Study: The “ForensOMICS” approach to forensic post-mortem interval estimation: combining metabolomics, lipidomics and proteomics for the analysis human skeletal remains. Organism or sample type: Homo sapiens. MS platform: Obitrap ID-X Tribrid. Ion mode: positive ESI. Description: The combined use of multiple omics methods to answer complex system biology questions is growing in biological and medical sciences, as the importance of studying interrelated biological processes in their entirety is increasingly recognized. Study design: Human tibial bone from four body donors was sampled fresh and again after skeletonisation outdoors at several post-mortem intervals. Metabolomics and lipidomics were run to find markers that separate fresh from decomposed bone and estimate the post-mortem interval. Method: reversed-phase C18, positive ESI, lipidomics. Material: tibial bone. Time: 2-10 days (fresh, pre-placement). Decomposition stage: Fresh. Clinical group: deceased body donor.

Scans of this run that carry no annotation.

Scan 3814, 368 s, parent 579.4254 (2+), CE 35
133.0855	89
138.3104	11
173.4548	27
173.4638	100
177.1117	43
179.1364	11
191.7465	11
199.1244	13
202.5074	11
221.1376	32
263.8046	12
283.1749	13
328.1440	12
331.1833	12
477.9149	12
696.4340	16
767.3379	13
782.7977	14
784.4833	12
832.6406	19
876.6631	20
1079.6156	14

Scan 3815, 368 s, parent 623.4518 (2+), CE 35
133.0855	63
150.6868	11
173.4558	88
173.4655	100
177.1118	32
221.1386	19
232.9129	11
253.1335	10
357.3356	14
481.9185	12
581.4370	15

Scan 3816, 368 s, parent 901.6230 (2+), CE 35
154.7133	5
167.2632	5
171.8278	6
173.4600	100
177.1117	10
188.4036	7
195.1635	6
209.0021	7
365.4093	8
412.6815	7
714.8495	6
894.1049	8
937.3831	8
1765.7546	9

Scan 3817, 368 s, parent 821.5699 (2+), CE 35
137.5338	18
144.0904	17
147.3314	17
147.3405	27
147.3498	38
147.3596	62
147.3698	27
147.3797	29
147.3891	22
147.4066	18
173.4568	100
173.4664	50
177.1118	28
205.4460	19
221.1384	27
225.5692	19
257.3985	19
339.2410	22
766.2261	24
842.4512	20
969.1996	22
1356.6635	25

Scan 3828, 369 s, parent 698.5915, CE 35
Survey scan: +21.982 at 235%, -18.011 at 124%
84.0873	88
89.0598	94
143.1470	66
223.9306	67
259.1707	100
259.8146	70
311.2959	72

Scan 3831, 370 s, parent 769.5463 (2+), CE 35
133.0854	100
173.4570	19
173.4666	10
175.0959	11
177.1117	51
199.1250	11
221.1377	39
229.6509	10
251.6637	8
265.1642	11
341.3405	17
385.3682	16
761.0341	14
761.5308	13
769.5449	22
872.5408	8
960.5881	8
961.5943	9
1125.8239	8
1256.8965	8
1257.9010	9
1301.9331	10

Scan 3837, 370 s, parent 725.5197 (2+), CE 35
133.0856	100
134.0889	10
173.4597	53
175.0962	12
177.1119	40
199.1251	11
221.1377	21
283.1754	9
385.3688	11
387.0916	6
465.0424	7
506.1270	6
647.1085	6
662.8831	7
717.5050	11
718.0013	12
804.5064	6
856.5165	8
1125.8218	8
1169.8510	7
1214.8743	7
1304.9558	6

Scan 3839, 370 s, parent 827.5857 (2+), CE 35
137.2718	6
167.3072	7
173.4590	100
179.1838	7
183.8183	7
184.0729	88
219.4203	7
220.4458	8
236.8830	7
270.1552	7
397.6326	8
444.2475	9
525.3850	8
710.1463	10
827.5904	18
858.6830	9
1173.5546	10

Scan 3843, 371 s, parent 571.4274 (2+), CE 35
112.6580	6
114.4796	6
117.0907	7
128.1427	8
130.9965	6
131.1413	6
133.0854	74
173.4599	100
177.1115	19
221.1384	18
239.6967	9
296.9936	9
339.4028	9
371.2285	13
372.2315	22
382.4797	9
428.2617	11
554.4333	18
679.4111	12
696.4359	13
917.7930	13
1129.9736	10

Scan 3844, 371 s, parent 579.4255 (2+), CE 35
108.8862	5
109.6565	5
111.6778	5
125.0330	6
127.6929	6
133.0855	83
160.8715	8
173.4613	100
177.1119	52
199.1247	14
221.1381	30
250.0658	8
294.3520	9
297.2968	11
306.4270	9
357.3366	11
374.5710	9
458.7869	12
461.1727	9
723.4356	12

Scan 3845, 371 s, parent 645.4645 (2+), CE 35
117.0904	10
131.2787	9
133.0855	51
142.4288	9
156.8329	9
156.8396	11
162.1695	10
165.6378	10
167.5833	10
173.4580	100
173.4672	20
177.1117	30
191.6300	11
197.0468	11
206.0190	12
313.3085	15
382.7079	13
423.8463	13
517.4711	14
972.6128	13
1005.7038	15
1042.0997	15

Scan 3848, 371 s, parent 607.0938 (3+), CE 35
147.3326	13
147.3419	14
147.3520	22
147.3606	47
147.3701	18
147.3804	13
149.6940	13
154.7661	13
173.4588	100
177.1115	33
192.6752	13
209.5015	14
216.9233	14
221.1385	14
274.8027	13
305.6393	14
928.5427	15

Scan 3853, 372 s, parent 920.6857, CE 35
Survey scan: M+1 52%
97.9753	28
99.8983	29
101.9232	28
129.1425	42
133.0855	100
139.1631	48
174.1412	45
184.0997	48
206.8072	47
228.8630	53
262.2289	46
314.3130	73
324.1554	57
398.2835	53
455.4007	51

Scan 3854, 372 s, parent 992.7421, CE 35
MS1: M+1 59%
133.0855	85
143.9408	56
163.8268	72
291.1326	76
348.6861	100
400.7969	88
884.6200	98
958.6328	90

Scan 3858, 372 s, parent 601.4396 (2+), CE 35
110.8980	5
133.0856	32
134.0889	6
143.0825	5
163.2790	6
173.4582	100
173.4677	19
177.1122	14
179.4716	6
240.3904	7
258.0801	6
271.0415	7
274.5636	7
304.1876	7
313.3053	6
392.5345	7
416.2574	12
446.8780	7
475.7534	7
620.6019	7
846.5527	8

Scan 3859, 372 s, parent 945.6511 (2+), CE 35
173.4579	100
173.4669	26
180.0816	11
182.5576	11
185.3194	10
286.9940	12
328.8104	14
421.1143	13
607.0046	14
683.9282	14
789.5527	15
1854.3175	15

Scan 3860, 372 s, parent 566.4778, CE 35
89.0595	100
125.0941	91
133.0856	89
143.1824	83
202.1287	79
214.2403	79
247.7447	74
311.2935	91
352.0267	84
430.7922	90
490.0036	83

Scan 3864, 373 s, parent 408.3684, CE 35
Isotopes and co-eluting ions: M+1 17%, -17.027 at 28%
80.9476	100
87.0440	32
87.0928	35
89.0594	63
136.1262	27
195.1227	83
196.1255	51
218.2732	30
293.7340	27
406.7683	29

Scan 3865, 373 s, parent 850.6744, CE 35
109.9773	51
141.9465	55
148.0350	61
159.0038	62
177.0831	54
412.2224	69
485.0784	73
493.3902	100
549.6466	76
795.2183	78

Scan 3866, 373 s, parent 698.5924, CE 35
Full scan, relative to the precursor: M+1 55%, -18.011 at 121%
89.0600	56
104.0158	48
142.9825	56
163.0770	56
294.9213	47
311.2953	100
383.2949	64
390.7275	64
487.0420	57
545.7817	53
653.4173	66

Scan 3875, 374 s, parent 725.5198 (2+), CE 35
133.0856	100
134.0889	8
173.4622	72
177.1118	53
221.1379	19
309.1904	9
341.3407	15
397.2428	9
401.5984	7
542.4868	9
666.4814	14
717.0050	7
717.5075	13
725.5198	17
759.6423	8
828.5168	8
872.5360	9
960.5922	8
961.5974	7
1092.6621	11
1125.8291	7
1213.8700	8

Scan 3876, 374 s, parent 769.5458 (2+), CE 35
131.0700	7
133.0855	90
134.0890	8
173.4610	100
177.1118	48
221.1379	26
229.6510	9
265.1643	11
341.3411	17
353.2178	12
385.3670	10
761.0340	8
761.5318	21
769.5443	18
1048.6486	10
1080.7924	10
1168.8473	10
1169.8523	12
1212.8728	7
1213.8724	11
1301.9342	15
1345.9594	9

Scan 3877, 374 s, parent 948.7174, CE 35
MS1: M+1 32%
101.1078	18
120.9664	31
128.9535	28
133.0855	100
142.1499	27
151.0766	29
158.8128	30
177.1120	73
290.7160	36
473.0845	38
483.6653	43
514.0331	38
550.8369	42

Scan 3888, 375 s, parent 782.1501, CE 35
108.8602	63
127.9859	65
190.0829	100
196.1357	95
217.9014	90
277.9700	95

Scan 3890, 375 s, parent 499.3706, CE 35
83.1200	36
89.0594	100
97.0640	34
101.1170	35
105.0696	44
133.0632	33
133.0856	89
133.8328	38
251.3164	36
288.8648	40
294.8784	85
335.2844	37
362.8654	40
428.0649	34
441.1371	33
459.0637	35
496.9533	43

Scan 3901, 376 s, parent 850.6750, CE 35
89.0594	60
96.9573	46
104.0721	56
114.8420	59
133.0854	68
144.8761	67
151.0042	65
177.1117	78
191.0474	81
236.1236	87
277.2151	80
287.8617	88
529.3502	100

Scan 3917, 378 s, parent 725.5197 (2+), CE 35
131.0701	10
133.0855	100
134.0889	12
173.4626	76
177.1118	56
199.1247	15
221.1377	28
229.6514	10
265.1630	11
309.1902	10
341.3417	23
353.2169	9
385.3682	13
591.3639	8
717.5054	15
725.5186	19
872.5417	9
961.5931	9
1004.6232	8
1036.7662	10
1125.8219	10
1169.8510	13

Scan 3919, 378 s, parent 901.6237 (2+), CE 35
173.4605	100
178.9835	10
178.9937	9
180.4668	9
217.6978	10
242.7614	11
292.8439	11
403.1327	11
425.8166	11
492.8085	13
928.4797	12
964.2117	14
994.7350	13
1051.6687	12
1123.3103	14

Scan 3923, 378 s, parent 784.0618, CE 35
89.0595	89
103.9742	26
106.9956	39
123.8689	35
133.0855	100
164.0902	37
181.0488	43
267.9771	58
402.3011	53
445.8693	58
491.6897	53
504.5606	54
527.0224	52
649.3385	57

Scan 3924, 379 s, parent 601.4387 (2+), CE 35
133.0856	70
134.0891	17
153.5657	14
173.4550	57
173.4647	100
177.1119	29
178.1152	20
184.4864	17
192.1918	13
206.1113	14
219.8374	14
245.3859	14
287.8313	18
416.2593	20
417.2602	18
515.0272	18
564.7186	17
585.4473	20
603.4105	24
633.2045	20
677.9885	21
679.4789	18

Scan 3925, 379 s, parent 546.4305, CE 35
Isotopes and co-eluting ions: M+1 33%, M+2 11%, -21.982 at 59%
89.1156	2
99.9702	1
133.0858	2
239.1678	2
262.1223	62
263.1300	5
371.3852	2
451.1621	2
465.1541	2
528.4196	56
546.4301	100

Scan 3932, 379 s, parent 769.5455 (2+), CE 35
131.0700	10
133.0855	100
147.3537	13
147.3632	10
147.3734	8
173.4595	38
175.0962	8
177.1118	55
199.1249	9
221.1379	33
265.1640	9
309.1909	12
341.3415	19
353.2185	7
385.3675	10
761.5331	13
769.5460	28
1004.6150	9
1048.6476	7
1049.6466	7
1137.7062	8
1257.9028	7

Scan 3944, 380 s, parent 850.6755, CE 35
89.0595	52
106.1282	42
128.8447	47
136.0246	51
176.8983	62
229.2495	64
253.2393	74
342.7196	70
472.2925	82
493.3895	100
513.5952	78

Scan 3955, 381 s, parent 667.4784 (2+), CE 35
121.5570	15
122.2606	15
125.0152	13
126.7194	13
130.1211	14
132.2192	16
133.0857	24
136.4744	18
153.2137	24
166.0010	19
173.4567	100
173.4660	49
173.4953	18
257.8174	19
267.9286	20
370.7958	22
403.0331	24
542.5641	22
557.2311	22
573.8145	26
1278.1185	28

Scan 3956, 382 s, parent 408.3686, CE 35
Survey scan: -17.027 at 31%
89.0595	81
103.0386	36
113.0660	35
154.9324	34
195.1224	100
196.1257	86
240.1841	38
242.2197	47

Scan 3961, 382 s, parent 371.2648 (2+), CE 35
86.0961	7
101.0591	6
129.0544	7
129.5242	8
147.0649	6
162.9462	8
173.4613	78
180.9569	20
198.9673	38
216.9784	6
240.0312	10
243.6356	6
264.2681	27
265.2726	7
268.2638	9
284.6027	5
353.2550	5
362.2589	63
362.7608	23
371.2649	100
501.2610	6
540.4443	9

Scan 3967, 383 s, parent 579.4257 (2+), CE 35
130.9197	6
133.0856	57
145.7543	7
146.6097	6
161.8861	6
173.4619	100
175.0963	8
177.1118	38
221.1380	15
221.6392	12
243.1516	6
244.2050	7
256.3703	6
285.2763	7
325.3637	6
341.2880	7
388.2807	9
663.2946	7
785.4871	8
873.3115	8
905.6440	8
921.6957	8

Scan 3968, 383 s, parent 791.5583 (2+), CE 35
146.9811	6
147.3543	2
173.4646	4
502.4985	2
542.4897	57
666.4822	51
667.4858	2
725.5557	100
726.5596	2
861.4685	3

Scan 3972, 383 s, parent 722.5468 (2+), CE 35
173.4582	12
184.0729	23
264.2680	13
280.2629	24
281.2662	5
346.0125	7
418.2022	6
462.7968	9
463.2981	5
502.4977	46
503.5007	17
520.5074	25
521.5110	12
652.4354	12
682.4465	18
683.4499	7
693.0089	20
693.5105	27
694.0130	7
722.5463	100
865.5104	38
866.5139	20

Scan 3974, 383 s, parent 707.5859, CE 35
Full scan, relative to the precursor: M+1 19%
86.0968	14
87.1002	3
125.0004	8
127.0047	3
184.0743	100
185.0778	42
186.0789	47
187.0821	13
707.5927	6

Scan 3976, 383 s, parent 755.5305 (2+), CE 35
146.9815	8
173.4560	24
173.4657	21
198.9676	10
444.2184	41
445.2217	10
473.7883	6
502.4991	7
503.2916	8
542.4901	47
543.4929	21
652.4362	10
666.4824	38
667.4855	15
682.4475	9
704.5023	9
723.0499	8
725.5559	53
726.5593	34
734.0402	8
787.5256	100
788.5290	49

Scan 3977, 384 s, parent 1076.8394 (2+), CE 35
173.4621	9
502.4977	3
542.4899	63
543.4932	20
666.4822	61
667.4856	20
725.5555	100
726.5587	37
727.5620	4
1428.1177	17
1429.1216	17
1430.1240	3

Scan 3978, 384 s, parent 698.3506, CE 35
124.0758	86
234.8402	100
255.7564	84
262.8350	83
279.7217	93
281.7407	98
311.2963	83
314.0752	85

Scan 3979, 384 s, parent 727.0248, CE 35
86.0968	16
87.1001	2
89.0601	4
146.9825	21
503.5051	3
542.4948	13
543.4490	2
543.4977	81
544.5013	8
666.4877	10
667.3884	2
667.4911	100
668.4946	14

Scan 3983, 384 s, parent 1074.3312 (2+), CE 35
173.4615	17
184.0729	8
198.0884	5
264.2680	6
280.2629	12
346.0129	4
418.2043	4
462.7975	7
463.2991	5
502.4984	25
503.5009	7
520.5081	17
521.5118	4
652.4360	5
682.4466	11
693.0112	7
722.5472	32
723.0488	26
723.5508	6
865.5118	30
866.5150	10
1074.3303	100

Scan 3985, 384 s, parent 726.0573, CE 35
86.0968	23
89.0600	4
133.0865	4
146.9825	24
280.2649	3
313.7556	2
447.2901	2
502.5014	4
542.4943	94
543.4971	24
585.4758	2
666.4878	100
667.4907	27

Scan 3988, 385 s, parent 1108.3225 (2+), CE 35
173.4554	14
173.4654	20
444.2188	10
542.4901	57
543.4932	21
666.4823	52
667.4865	18
682.4455	11
725.5559	100
726.5597	40
787.5222	9
865.5113	6
1201.9456	7
1373.0148	11
1374.0150	8
1385.0088	32
1386.0144	29
1430.0724	7
1444.0824	13
1445.0851	12
1490.0885	18
1491.0901	8

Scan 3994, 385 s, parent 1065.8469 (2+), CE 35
173.4564	4
173.4657	3
184.0730	100
502.4981	4
542.4897	49
543.4929	7
666.4816	42
667.4857	6
703.5732	23
704.5746	4
725.5549	62
726.5582	10
1406.1365	9
1407.1381	4
1428.1163	28
1429.1179	13

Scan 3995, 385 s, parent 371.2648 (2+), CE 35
86.0960	7
104.1066	6
129.0541	4
129.5238	7
162.9464	7
172.9520	4
173.4548	5
173.4639	23
180.9568	19
184.0726	7
198.9673	37
216.9780	6
240.0305	13
243.6357	8
258.0409	5
264.2680	20
268.2629	5
362.2588	68
362.7606	20
371.2646	100
418.2035	6
540.4447	7

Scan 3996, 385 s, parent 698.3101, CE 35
116.0322	75
337.7836	76
422.9154	80
468.8690	80
672.1794	84
673.5422	100

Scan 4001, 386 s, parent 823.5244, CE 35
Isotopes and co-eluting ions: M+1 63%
146.9814	8
184.0732	11
299.1263	2
335.4111	2
394.1511	2
398.0803	2
494.2821	2
502.4970	3
520.5082	3
542.4901	62
609.8227	2
666.4825	41
697.5811	2
725.5558	100

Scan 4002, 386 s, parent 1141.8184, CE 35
185.0755	11
196.1839	14
255.0837	14
258.3026	13
264.2685	15
316.7721	13
348.0085	13
349.0183	13
432.7363	14
444.2191	25
542.4901	84
543.4929	34
544.4968	14
666.4810	89
667.3932	16
667.4854	47
725.5544	100
726.5591	67
820.7969	17
823.2791	15
889.4778	15

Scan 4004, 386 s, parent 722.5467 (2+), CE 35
173.4566	5
173.4662	3
184.0730	31
185.0766	4
264.2682	7
280.2631	14
364.0237	2
418.2024	3
462.7969	8
502.4979	26
503.5007	3
520.5076	14
638.4203	2
652.4360	6
656.4307	3
682.4461	11
693.0091	17
693.5105	6
722.5463	100
806.4387	4
865.5104	24
866.5147	4

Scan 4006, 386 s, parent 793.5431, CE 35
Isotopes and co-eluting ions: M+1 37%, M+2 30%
86.0962	4
89.0594	3
146.9814	6
502.4994	2
542.4900	58
666.4822	43
725.5554	100

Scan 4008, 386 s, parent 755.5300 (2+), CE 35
147.3551	18
147.3658	11
173.4637	36
180.9571	14
198.9676	14
444.2184	37
445.2208	18
542.4887	36
543.4935	41
544.4980	10
652.4373	11
666.4821	35
667.4848	37
682.4466	10
683.4486	10
704.5036	21
725.5556	54
726.5587	50
727.5601	17
787.5254	59
788.5295	100
789.5309	51

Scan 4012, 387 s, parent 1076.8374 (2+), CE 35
173.4576	7
173.4671	2
502.4988	3
520.5076	2
542.4900	72
543.4935	10
666.4824	66
667.4863	12
725.5558	100
726.5587	17
1428.1188	19
1429.1232	9

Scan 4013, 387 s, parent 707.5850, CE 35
86.0968	14
87.1002	5
125.0004	11
127.0047	4
184.0743	100
185.0778	47
186.0788	60
187.0821	16
188.0835	2
707.5923	7

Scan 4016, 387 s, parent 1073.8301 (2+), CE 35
173.4586	34
184.0730	9
198.0885	5
264.2679	9
280.2629	14
418.2023	4
462.7968	7
502.4983	28
503.5003	4
520.5078	26
652.4355	5
682.4476	9
693.0115	7
693.5109	5
722.5474	50
723.0498	17
725.5569	7
806.4409	9
814.0769	8
865.5116	33
866.5180	7
1073.8287	100

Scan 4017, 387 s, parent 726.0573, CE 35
86.0968	22
87.0443	2
89.0601	9
133.0864	3
146.9826	29
280.2650	2
502.5013	6
542.4945	100
543.4979	24
666.4881	90
667.4914	25

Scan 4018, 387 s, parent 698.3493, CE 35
87.0442	63
89.0601	100
193.0587	79
196.8325	65
227.0688	78
268.0008	75
384.6991	78
481.7975	69

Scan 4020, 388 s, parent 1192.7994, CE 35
168.9964	3
189.1162	3
203.1064	14
211.1711	3
259.1689	100
260.1721	17
321.2658	3
335.8469	3
471.3818	3
518.7520	4
542.4905	6
666.4821	5
725.5562	12
764.6265	3
785.7255	3
931.9784	4
968.3302	4

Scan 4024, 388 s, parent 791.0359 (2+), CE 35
133.0854	98
147.3502	24
147.3606	51
147.3703	20
173.4636	100
177.1114	39
248.9435	21
290.0061	25
444.2183	20
542.4902	70
543.4922	47
591.3557	29
666.4821	57
667.4851	32
672.6107	23
725.5537	73
726.5583	47
773.5591	84
788.5282	26
809.5053	76
810.5094	59
1339.0416	21

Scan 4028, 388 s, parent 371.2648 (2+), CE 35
101.0593	5
111.0437	8
129.0543	5
129.5240	7
147.0647	6
173.4565	25
173.4660	20
180.9568	21
184.0730	8
198.9675	35
234.6304	5
239.1409	5
240.0302	10
243.6361	12
264.2681	27
268.2630	5
290.7247	5
362.2592	51
362.7602	26
371.2648	100
418.2018	5
540.4457	5
